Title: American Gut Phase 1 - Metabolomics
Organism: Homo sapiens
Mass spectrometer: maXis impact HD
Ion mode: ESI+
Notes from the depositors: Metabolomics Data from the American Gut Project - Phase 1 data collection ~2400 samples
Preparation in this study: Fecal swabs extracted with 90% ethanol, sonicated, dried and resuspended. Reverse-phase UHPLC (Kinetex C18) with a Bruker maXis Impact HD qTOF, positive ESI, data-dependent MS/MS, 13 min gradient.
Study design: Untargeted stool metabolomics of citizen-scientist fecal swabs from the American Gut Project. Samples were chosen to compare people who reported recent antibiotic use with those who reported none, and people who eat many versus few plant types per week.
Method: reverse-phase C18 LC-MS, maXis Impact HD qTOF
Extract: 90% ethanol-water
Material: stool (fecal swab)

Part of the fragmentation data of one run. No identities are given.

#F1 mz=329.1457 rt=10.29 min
abundant:
90.9727; 91.9808; 158.9645; 283.1555; 283.9629; 284.1571; 327.1391; 327.3471; 327.3848

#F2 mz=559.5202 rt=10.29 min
abundant:
559.5193
less abundant:
85.0651; 87.0439; 90.9788; 224.0629; 226.9625; 515.3137; 515.3652; 526.7946; 530.9433; 556.3454; 556.5412; 557.3726; 557.4373

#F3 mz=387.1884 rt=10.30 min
abundant:
385.2580
less abundant:
80.9456; 107.9694; 218.9259; 282.8353; 295.1927; 317.1125; 339.3506; 341.1926; 342.2024; 343.2032; 385.1305

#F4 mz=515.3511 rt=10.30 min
abundant:
515.3557
less abundant:
471.3550; 490.4445
low abundance:
113.1303; 158.9727; 261.2568; 273.2585; 283.2704; 376.2011; 387.1705; 396.0442; 469.3095; 512.5060; 513.5252

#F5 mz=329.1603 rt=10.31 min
abundant:
329.1597
less abundant:
90.9583; 95.0891; 112.0461; 160.9623; 163.0015; 168.1463; 184.9796; 225.1063; 270.9589; 283.1579; 327.1827; 327.2231; 327.3801

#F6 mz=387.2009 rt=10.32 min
abundant:
385.2607; 387.1989
less abundant:
341.1996; 370.8898
low abundance:
220.9535; 237.1341; 261.0730; 339.3469; 343.1982; 351.1649

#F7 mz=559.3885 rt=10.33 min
abundant:
87.0433; 96.9233; 107.9680; 248.0127; 311.2842; 324.9034; 352.9047; 422.7523; 467.2292; 476.9366; 515.3258; 523.7914; 529.0765; 556.3638

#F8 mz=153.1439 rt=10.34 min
abundant:
91.0874; 111.0893; 137.0947

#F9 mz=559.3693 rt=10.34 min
abundant:
87.0424; 174.0159; 201.9541; 205.1058; 227.0529; 406.9908; 457.2715; 459.2923; 515.3149; 516.3267; 530.4435; 557.6353
less abundant:
296.1916; 388.1524

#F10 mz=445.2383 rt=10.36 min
abundant:
445.2413
less abundant:
342.1990; 377.1729; 399.2101; 399.2313; 443.2998; 443.3361
low abundance:
107.9676; 135.9724; 205.1129; 318.9489; 354.1962; 390.2094; 400.2440

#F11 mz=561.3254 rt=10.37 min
abundant:
559.3835; 559.5211; 561.3232
less abundant:
412.7158; 474.3439; 515.3195; 516.3120
low abundance:
177.1192; 188.0486; 284.3032; 309.3183; 325.1832; 469.3013; 556.6364

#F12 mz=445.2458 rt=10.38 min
abundant:
445.2402
less abundant:
399.2307; 443.3033; 443.3391
low abundance:
111.0821; 118.9699; 226.2288; 277.0660; 319.1409; 341.1915; 379.0285; 383.2433; 424.9802; 428.2240

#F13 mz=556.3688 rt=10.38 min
abundant:
81.0735; 87.0449; 216.9230; 231.2043; 327.2048; 352.9111; 367.2760; 457.2840; 530.3407; 539.3513; 552.8892; 553.3342; 553.8448; 554.4274

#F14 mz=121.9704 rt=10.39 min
abundant:
121.9656
less abundant:
122.0969
low abundance:
122.0245; 122.0779

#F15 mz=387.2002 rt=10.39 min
abundant:
387.2003
less abundant:
115.9627; 341.2008; 385.2589
low abundance:
155.0699; 177.0514; 245.0727; 248.9897; 268.1115; 283.1058; 283.1517; 327.2218; 339.0450; 341.1564

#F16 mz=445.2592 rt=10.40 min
abundant:
165.0943; 385.2554; 399.2375; 434.8572; 443.2955; 443.3397
less abundant:
181.9435; 205.1071; 213.0904; 216.1212; 284.1574; 341.1530; 383.1878; 401.2321

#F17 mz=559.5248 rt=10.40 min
abundant:
87.0438; 112.0638; 115.1156; 124.0875; 158.9674; 204.1354; 416.2420; 457.2813; 473.2827; 515.3245; 522.9199; 536.3561; 556.4471; 557.3621

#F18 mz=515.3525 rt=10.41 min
abundant:
180.1143; 276.9484; 284.2658; 300.7285; 347.0732; 453.3777; 454.1911; 469.3086; 471.3466; 512.3944; 513.0521; 513.3726
less abundant:
411.2753; 512.1430

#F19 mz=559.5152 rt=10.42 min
abundant:
559.5214
less abundant:
87.0436; 515.3145
low abundance:
183.0591; 203.0803; 203.1185; 206.1392; 220.9513; 271.1122; 308.8265; 458.2773; 476.9823; 556.3707; 557.3779

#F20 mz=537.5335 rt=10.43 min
abundant:
282.2789; 537.5387
less abundant:
195.0768; 200.1209; 254.2533; 254.9831; 281.2953; 283.2826; 299.3105; 335.2204; 357.0717; 479.3180; 521.7721; 534.5783

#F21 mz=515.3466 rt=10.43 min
abundant:
515.3517
less abundant:
89.0543; 128.9449; 261.1937; 452.2082; 512.5024; 513.3545; 513.5245
low abundance:
209.0385; 226.9465; 256.2676; 345.2327; 428.2852; 445.2621

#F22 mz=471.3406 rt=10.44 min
abundant:
81.0717; 137.9869; 234.0248; 236.1665; 236.9952; 304.9759; 333.1313; 399.1843; 401.0000; 405.1753; 409.2213; 418.3303; 428.9955; 469.3110

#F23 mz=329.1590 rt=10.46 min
abundant:
329.1566
less abundant:
90.9780; 158.9666; 225.1143; 283.1485
low abundance:
139.0082; 261.0826; 304.8961; 327.4051

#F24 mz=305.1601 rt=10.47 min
abundant:
305.1606
less abundant:
90.9768; 147.0808; 161.0990; 189.1558; 262.9767; 303.1392; 303.3048
low abundance:
303.2322

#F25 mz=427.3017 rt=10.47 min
abundant:
427.3025
less abundant:
90.9749; 166.0924; 189.0464; 227.0541; 240.9610; 325.0174
low abundance:
190.8990; 200.1127; 259.8889; 383.2398; 386.9802; 425.3166

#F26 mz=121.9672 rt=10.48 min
abundant:
121.9667; 122.0969

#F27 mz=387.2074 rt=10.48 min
abundant:
341.1931; 385.2614
less abundant:
82.0766; 184.9841; 203.1386; 216.9262; 218.0725; 218.9109; 226.9809; 308.2510; 319.0033; 339.3434; 342.1873; 371.2361

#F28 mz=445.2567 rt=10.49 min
abundant:
399.2383; 443.3090; 443.3377
less abundant:
184.8923; 215.1420; 226.1119; 243.0093; 359.0101; 378.9983; 399.1992; 400.2400; 403.1821

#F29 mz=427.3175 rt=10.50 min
abundant:
175.9503; 205.0684; 239.0544; 251.0008; 289.1084; 312.9656; 328.1329; 381.2873; 406.6747; 425.2008; 425.3370

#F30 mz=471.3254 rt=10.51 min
abundant:
471.3284
less abundant:
148.9778; 254.1507; 270.1170; 443.6612
low abundance:
147.0944; 226.9449; 336.9820; 395.2091; 443.3344; 446.9594; 457.3099; 468.4299; 469.3622

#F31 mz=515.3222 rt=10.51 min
abundant:
222.9771; 249.1513; 261.0666; 290.9654; 323.0026; 327.2114; 378.9688; 396.2063; 469.3177; 475.0226; 495.3990; 512.3689; 512.5202; 513.3422
